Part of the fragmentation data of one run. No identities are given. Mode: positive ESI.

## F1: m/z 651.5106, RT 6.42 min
m/z|intensidade
83.0847|4
95.0853|4
115.1129|4
116.0712|9
121.9525|5
184.0748|8
233.0862|4
243.9500|5
260.9748|6
280.2643|4
298.2698|10
299.9525|4
301.1786|6
307.2070|6
317.2081|4
337.0153|5
339.1906|5
380.3295|17
383.3417|4
394.3443|4
403.4413|4
409.3542|13
410.3719|4
413.3244|4
449.2028|4
462.2985|8
491.3924|4
492.4795|17
493.4844|9
508.4352|5
509.4834|4
510.4887|100
511.4935|34
552.5142|4
585.3885|9
587.0845|4

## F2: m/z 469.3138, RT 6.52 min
m/z|intensidade
94.0646|3
111.1168|3
112.0203|4
141.9592|2
163.9431|4
168.0611|3
181.0530|3
185.8993|4
188.0762|2
191.0195|3
195.0672|3
198.0548|5
216.9673|3
222.0073|3
229.1032|3
264.2644|2
272.1033|3
272.1281|3
303.2361|3
312.1446|4
323.0097|3
325.2010|3
328.3083|3
335.1272|4
341.2099|2
349.3375|3
352.1948|3
354.6999|3
367.7996|3
370.1148|3
391.1060|3
393.2332|2
397.2517|12
410.4327|3
412.2879|3
469.3163|100

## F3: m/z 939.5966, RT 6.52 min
m/z|intensidade
118.9597|3
204.0863|6
212.2141|3
220.0332|3
227.0845|3
265.0109|4
265.2459|3
279.1575|3
282.2779|6
290.0259|3
312.2917|3
331.0343|3
361.7136|4
441.2210|4
469.0378|3
491.1620|3
491.9958|4
510.7592|4
515.0799|3
538.5183|16
563.4861|3
575.5614|4
580.7622|3
627.4810|4
679.3887|3
713.3398|3
759.3996|3
767.1499|3
803.0123|4
805.0933|4
845.4437|3
899.8561|3
923.4349|4
929.0931|3
937.4825|4
939.5991|100

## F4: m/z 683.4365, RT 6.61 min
m/z|intensidade
101.0704|6
145.9963|5
147.0661|5
177.0935|6
178.9950|7
184.0811|5
248.2399|6
260.1692|6
264.2755|8
295.0942|5
306.1959|6
313.2749|6
340.2339|6
360.9851|6
373.0180|5
411.3360|6
415.2014|6
441.3001|6
454.4362|5
455.2609|6
457.2861|8
487.2802|10
487.3392|9
502.1890|5
524.5103|11
537.5089|6
543.4965|5
546.3143|7
546.4813|8
547.4761|7
564.4897|9
565.0929|5
642.7018|6
644.4603|16
645.4693|12
683.4386|100

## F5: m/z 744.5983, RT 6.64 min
m/z|intensidade
83.0846|12
95.0840|7
115.9629|6
137.0551|6
184.0733|41
185.0805|11
216.1442|6
236.2315|6
241.1371|7
250.2591|6
252.2706|25
264.2682|100
265.2761|19
266.2747|7
272.2616|7
282.2785|20
288.0492|6
300.2831|8
337.2338|6
368.3195|8
402.2619|6
407.3230|6
451.3107|7
534.5248|10
535.5352|6
544.5704|7
546.5220|25
547.5325|9
548.5350|11
549.5481|6
558.4865|8
559.4662|6
560.4989|13
564.5413|17
565.5328|11
726.5932|7

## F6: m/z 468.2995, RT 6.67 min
m/z|intensidade
91.0565|9
99.0453|12
105.0745|17
144.9496|10
146.9564|10
152.0767|8
155.0094|8
156.0228|12
158.9719|11
183.0906|8
184.0686|17
192.0157|7
195.0999|7
199.0118|7
227.0610|9
237.0138|8
242.2175|15
243.1335|8
284.1106|10
288.0109|10
291.1238|9
296.1367|11
326.8795|7
339.3167|8
340.3184|9
349.3313|9
368.3520|7
371.2904|8
398.2893|10
403.3191|7
411.2637|8
426.3401|10
465.2636|11
465.3676|12
466.2658|11
468.2974|100

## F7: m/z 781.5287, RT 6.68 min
m/z|intensidade
114.9608|3
137.9729|3
149.1313|4
184.0548|3
184.0751|7
184.8884|6
229.9215|3
234.2367|3
252.2638|3
261.2464|3
263.0157|4
276.0232|3
297.2740|3
311.1555|4
329.7049|3
344.2433|3
357.2781|3
410.1605|3
426.1519|3
443.1573|4
485.1575|4
496.9390|3
512.9135|3
515.1561|4
524.5384|3
528.4780|3
531.2006|5
539.5273|4
549.5654|4
565.5171|6
709.5244|5
710.4797|5
721.5105|3
727.5719|3
737.1191|3
781.5289|100

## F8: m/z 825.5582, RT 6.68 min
m/z|intensidade
86.0954|2
131.0871|3
134.0861|2
153.0565|2
169.1667|2
184.0740|100
185.0779|2
195.0418|3
250.1731|2
270.2781|2
272.0127|2
281.1054|2
293.0330|2
366.1099|2
375.9299|3
432.8508|3
455.3296|5
495.0256|2
519.2643|2
533.3478|3
534.2535|3
538.5225|3
567.1075|2
595.4147|2
707.4630|3
707.5526|2
709.2950|3
709.4904|4
714.4231|2
733.4562|2
746.9364|2
754.4610|2
766.5789|2
767.5898|3
823.5411|2
825.5541|31

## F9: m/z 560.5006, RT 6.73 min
m/z|intensidade
86.0993|4
125.0703|4
132.1021|5
133.0865|5
165.0660|5
182.1291|4
184.0719|5
184.8915|3
185.8978|6
213.9412|8
230.2510|4
251.9977|5
261.2509|5
266.2826|4
268.2661|8
276.1282|4
278.2892|6
287.1933|6
297.2235|4
305.1354|4
321.2834|4
324.8603|5
330.9658|4
348.8578|4
355.2513|3
359.8445|4
369.1518|4
371.1132|5
502.3150|6
506.3924|4
531.2120|4
556.8488|4
557.5811|4
558.4608|4
558.5664|10
560.5024|100

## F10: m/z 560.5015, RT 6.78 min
m/z|intensidade
83.0604|1
97.0650|1
111.1153|1
135.1174|1
150.9714|1
184.0728|1
196.1029|1
197.1272|1
216.1472|1
219.1729|1
228.9828|1
238.0183|1
253.2710|1
254.0851|1
264.2806|1
268.9590|1
279.1430|1
288.1641|1
311.3035|1
321.1982|1
365.1488|1
369.1742|1
389.7399|1
470.0240|1
475.2632|1
485.2384|1
512.3673|1
512.9834|1
518.4152|1
540.2864|1
542.4859|1
557.3715|1
557.4952|1
557.5563|1
558.5450|1
560.5019|100

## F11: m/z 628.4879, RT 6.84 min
m/z|intensidade
81.0713|3
85.1017|4
88.0754|3
90.9795|3
133.0849|3
167.0536|4
179.1082|3
181.0285|4
184.0745|3
188.0637|4
212.0320|3
213.0438|4
230.0713|3
252.2769|3
259.1759|4
264.2703|11
264.9882|3
265.2812|5
282.2852|3
355.0642|3
355.2850|4
382.3373|5
392.2530|3
430.2433|3
467.2200|4
560.4083|4
560.5015|100
561.5063|43
562.5187|13
570.6021|3
596.4383|5
617.4152|4
625.2724|3
625.3080|7
625.4225|4
625.6033|6

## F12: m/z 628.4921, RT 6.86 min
m/z|intensidade
81.0719|3
168.0375|3
168.0664|2
179.1791|2
188.0710|2
205.0502|2
216.0212|2
225.0608|2
230.0494|3
236.0537|2
239.2474|3
252.2679|4
264.2710|11
265.2725|2
266.2585|2
280.2633|2
282.2872|7
285.0090|2
319.0536|2
320.2208|2
341.2473|2
366.2098|2
378.2155|3
520.5024|3
527.3091|3
560.4324|4
560.5011|100
561.5045|45
562.5056|12
585.3568|2
621.8608|2
622.0344|2
626.3033|2
626.3922|2
626.4778|3
626.6560|6

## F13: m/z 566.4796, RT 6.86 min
m/z|intensidade
97.1018|4
105.0687|5
121.1016|4
122.1096|6
156.0131|5
160.0265|5
169.0573|6
198.0448|6
212.0599|9
214.0422|8
215.0583|5
228.0524|7
240.0930|12
252.2668|5
258.0933|4
262.2491|4
264.2699|100
265.2769|17
266.0631|5
280.1198|4
282.2762|10
283.2622|5
307.1557|5
324.1974|4
338.1989|18
370.0333|4
395.1621|4
406.7827|4
440.2686|5
521.4281|5
546.4175|7
547.4041|6
548.4147|5
563.5102|52
564.5070|5
566.4733|18

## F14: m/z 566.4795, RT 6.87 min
m/z|intensidade
179.1022|3
185.0521|4
193.1985|3
196.0356|3
196.9935|3
204.0301|3
209.0762|3
214.0540|5
216.0368|4
226.0741|3
228.0530|3
240.0858|4
251.2672|3
252.2736|4
264.2696|100
265.2737|20
266.2750|5
282.1130|4
282.2812|4
283.1438|4
296.1559|3
300.1310|3
368.2279|3
370.3456|3
440.2695|3
441.2769|3
475.1860|3
489.3032|3
508.0522|3
520.4969|4
546.4205|4
547.4232|4
563.5106|26
564.3986|3
564.5143|3
566.4828|11

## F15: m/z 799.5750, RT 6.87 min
m/z|intensidade
104.1049|6
105.0711|8
127.0884|5
133.0994|4
184.0739|49
185.0794|9
204.0913|4
248.1831|4
254.1955|4
264.2678|8
268.0088|5
305.9760|4
319.2321|4
325.2022|5
355.2620|100
356.2648|24
373.2735|17
427.2515|5
454.1777|4
492.1420|4
512.1163|4
521.3434|6
525.5156|5
545.2375|5
558.4781|8
560.4974|20
561.5046|15
640.0387|6
709.5224|11
710.5389|6
727.5259|9
729.2826|4
765.3859|4
776.5407|5
795.5312|5
796.5635|6

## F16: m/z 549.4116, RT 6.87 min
m/z|intensidade
97.0680|27
130.0498|20
131.9874|19
146.0168|22
165.1646|20
184.0745|42
206.7800|17
239.9593|18
251.1943|16
267.1394|22
270.0644|18
293.2119|20
305.1504|18
310.1468|17
327.2501|21
355.2875|45
358.1390|17
374.2560|20
377.2897|26
400.2557|17
411.3531|27
413.9917|22
429.3539|22
434.8426|17
445.2547|19
461.2215|19
461.3464|26
505.4023|20
511.3584|21
526.2057|18
526.3605|23
546.3801|17
547.3286|18
547.4309|29
547.5624|28
549.4172|100

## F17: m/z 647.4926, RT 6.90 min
m/z|intensidade
95.0836|4
115.0845|5
124.0136|4
184.0800|5
211.2032|8
214.0423|6
226.1821|5
235.1245|4
264.2701|14
266.1389|5
266.1735|17
269.1399|5
270.2156|4
282.2829|13
286.2399|4
293.2161|7
311.2963|29
321.2421|10
335.1946|38
337.2882|5
341.2502|4
344.1995|5
376.2789|4
382.3288|28
383.3326|6
388.2914|4
447.3191|10
487.3407|4
501.3497|4
560.5078|4
562.4424|4
563.3564|6
644.4707|12
645.4705|15
645.6168|9
647.4936|100

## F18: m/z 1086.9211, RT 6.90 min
m/z|intensidade
264.2679|1
549.4113|29
550.4124|11
551.4171|2
553.2527|7
560.5017|100
561.5032|37
562.5090|7
563.5215|2
578.5756|1

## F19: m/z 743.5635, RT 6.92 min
m/z|intensidade
86.0979|2
95.0869|1
99.0879|1
146.9796|1
184.0742|4
184.9366|1
194.9953|1
214.0431|1
273.8957|1
296.2624|1
313.2844|1
321.2430|1
341.0194|1
401.7699|1
463.3022|1
488.1417|1
536.5070|1
558.4855|16
559.4901|6
560.4982|3
599.5061|2
629.4709|1
657.5101|1
658.8768|1
664.0503|1
682.4779|14
683.4810|8
684.4946|2
739.5398|1
739.6576|3
740.5688|2
740.6546|1
741.4567|1
741.5454|5
741.8078|1
743.5634|100

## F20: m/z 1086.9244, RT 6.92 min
m/z|intensidade
264.2624|1
265.2708|2
266.2738|2
549.4139|25
550.4163|7
553.2576|19
554.2634|5
560.5016|100
561.5031|32
562.5111|7
576.5594|1

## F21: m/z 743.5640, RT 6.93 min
m/z|intensidade
86.0966|1
146.9841|1
184.0730|2
264.2703|1
335.2303|1
489.1566|1
518.5095|1
536.5137|1
558.4844|10
559.4872|2
560.4931|1
657.5103|1
682.4766|9
683.4794|3
739.5533|2
739.6409|1
740.5579|2
740.6599|1
741.5460|2
743.5641|100

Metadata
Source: Bacteroides cellulosilyticus
Instrument: maXis
Sample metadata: method: polar C18 reverse phase, positive ESI, maXis Q-ToF; medium: fecal culture medium with bile salts; extract: methanol; material: bacterial culture; strain: Bacteroides cellulosilyticus CL02T12C19; time: 72 h anaerobic incubation
Study: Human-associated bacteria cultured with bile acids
